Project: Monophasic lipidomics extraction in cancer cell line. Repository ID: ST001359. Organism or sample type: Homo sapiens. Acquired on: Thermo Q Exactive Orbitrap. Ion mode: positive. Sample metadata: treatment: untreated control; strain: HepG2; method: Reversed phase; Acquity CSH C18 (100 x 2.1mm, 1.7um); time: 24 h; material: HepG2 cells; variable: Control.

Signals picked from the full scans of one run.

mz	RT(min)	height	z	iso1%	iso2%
988.9288	15.67	5.3e6	1	72	27
993.8840	15.67	1.5e6	1	69	24
1059.0073	15.67	1.3e6	1	76	29
1073.0227	15.67	5.5e5	1	78	30
1009.8578	15.67	3.2e5	1	77	29
1030.9758	15.67	2.2e5	1	71	-
962.9132	15.70	4.7e6	1	69	25
967.8684	15.70	1.3e6	1	64	25
983.8424	15.70	2.6e5	1	62	-
1032.9913	15.71	1.3e6	1	72	32
1047.0071	15.71	5.6e5	1	77	29
936.8976	15.71	5.5e5	1	74	25
980.9177	15.73	1.1e6	1	74	30
752.7297	15.74	3.9e5	1	61	16
369.3522	15.75	2.5e6	1	31	4
954.9021	15.75	5.2e5	1	82	29
1002.9446	15.79	4.1e5	1	76	-
976.9290	15.81	5.0e5	1	70	26
920.9035	15.83	4.7e5	1	74	27
925.8573	15.83	2.5e5	1	66	22
990.9825	15.83	2.0e5	1	76	27
982.9338	15.84	3.1e5	1	67	27
995.9761	15.89	3.2e5	1	75	27
1016.9600	15.90	5.8e5	1	77	32
990.9447	15.92	8.7e5	1	66	25
1061.0236	15.92	2.9e5	1	70	30
995.9000	15.92	2.6e5	1	75	25
492.4058	16.27	1.0e6	-	-	-
414.2705	16.55	2.0e5	-	-	-
1101.0124	16.62	5.7e5	1	90	37
413.2670	16.71	7.5e5	-	-	-
338.2331	17.21	2.7e5	1	22	-
366.2646	17.23	4.5e6	-	-	-
478.3902	17.23	2.4e6	-	-	-
380.2802	17.23	1.6e6	1	25	-
493.4092	17.23	3.6e5	-	-	-
352.2487	17.23	2.3e5	-	-	-
281.1650	17.33	4.4e5	-	-	-
279.1472	17.35	2.4e5	1	7	-
265.1440	17.37	6.9e5	1	18	-
367.2680	17.47	1.0e6	-	-	-
279.1538	17.64	4.8e5	-	-	-
303.2258	17.86	2.9e5	1	15	-
289.2099	17.87	2.2e5	-	-	-
249.2541	17.88	8.7e5	-	-	-
317.1154	17.90	2.1e5	-	-	-
263.2698	17.94	1.2e6	1	15	-
365.1062	18.00	2.7e5	-	-	-
524.8082	18.24	3.4e5	-	-	-
301.1414	18.25	4.3e6	1	17	2
502.8255	18.25	2.5e6	-	-	-
366.2644	18.25	1.9e6	1	23	3
380.2802	18.25	6.4e5	1	24	-
404.8486	18.25	6.3e5	-	-	-
284.8889	18.25	4.5e5	-	-	-
764.7246	18.25	2.9e5	-	-	-
644.7668	18.25	2.7e5	-	-	-
884.6835	18.25	2.2e5	-	-	-
742.7431	18.26	1.8e6	1	1	5
862.7021	18.26	9.8e5	-	-	-
840.7196	18.26	7.7e5	-	-	-
982.6608	18.26	7.1e5	-	-	-
960.6785	18.26	7.0e5	-	-	-
1080.6372	18.26	4.5e5	-	-	-
1102.6199	18.26	4.4e5	-	-	-
736.7289	18.26	3.0e5	-	-	-
856.6878	18.26	2.5e5	-	-	-
976.6472	18.26	2.2e5	-	-	-
638.7586	18.26	2.1e5	-	-	-
1178.6147	18.28	3.8e5	-	-	-
954.6652	18.28	2.0e5	-	-	-
622.7841	18.29	2.4e6	-	-	-
496.8076	18.29	2.6e5	-	-	-
1058.6555	18.30	5.1e5	-	-	-
616.7722	18.30	3.3e5	-	-	-
382.8663	18.31	5.4e6	1	1	3
262.9072	18.31	3.2e6	-	-	-
600.8023	18.31	3.0e6	1	1	4
720.7611	18.31	1.1e6	-	-	-
818.7378	18.31	1.0e6	-	-	-
938.6965	18.31	7.6e5	-	-	-
1036.6738	18.31	5.7e5	-	-	-
1156.6327	18.31	4.1e5	-	-	-
834.7065	18.31	2.4e5	-	-	-
932.6829	18.31	2.1e5	-	-	-
916.7148	18.32	7.2e5	-	-	-
1134.6507	18.32	4.1e5	-	-	-
398.8405	18.32	3.7e5	-	-	-
404.8386	18.32	3.2e5	-	-	-
480.8439	18.34	1.4e6	-	-	-
698.7795	18.34	9.7e5	-	-	-
796.7564	18.34	7.4e5	-	-	-
894.7333	18.34	5.8e5	-	-	-
1014.6924	18.34	4.9e5	-	-	-
1112.6693	18.34	3.6e5	-	-	-
578.8210	18.35	7.5e5	-	-	-
992.7103	18.35	3.9e5	-	-	-
1090.6875	18.35	2.4e5	-	-	-
308.0914	18.36	1.3e6	-	-	-
348.0708	18.36	7.5e5	1	12	-
676.7976	18.37	5.8e5	-	-	-
360.8843	18.38	1.2e6	-	-	-
458.8617	18.38	8.8e5	-	-	-
774.7745	18.38	4.5e5	-	-	-
556.8390	18.38	3.8e5	-	-	-
240.9253	18.38	3.2e5	-	-	-
872.7514	18.38	3.0e5	-	-	-
654.8158	18.38	2.3e5	-	-	-
970.7284	18.38	2.2e5	-	-	-
244.8967	18.39	2.1e5	-	-	-
338.9022	18.41	2.6e5	-	-	-
1140.9865	18.43	2.0e5	-	-	-
460.8248	18.56	2.5e5	-	-	-
278.8814	18.57	2.2e5	-	-	-
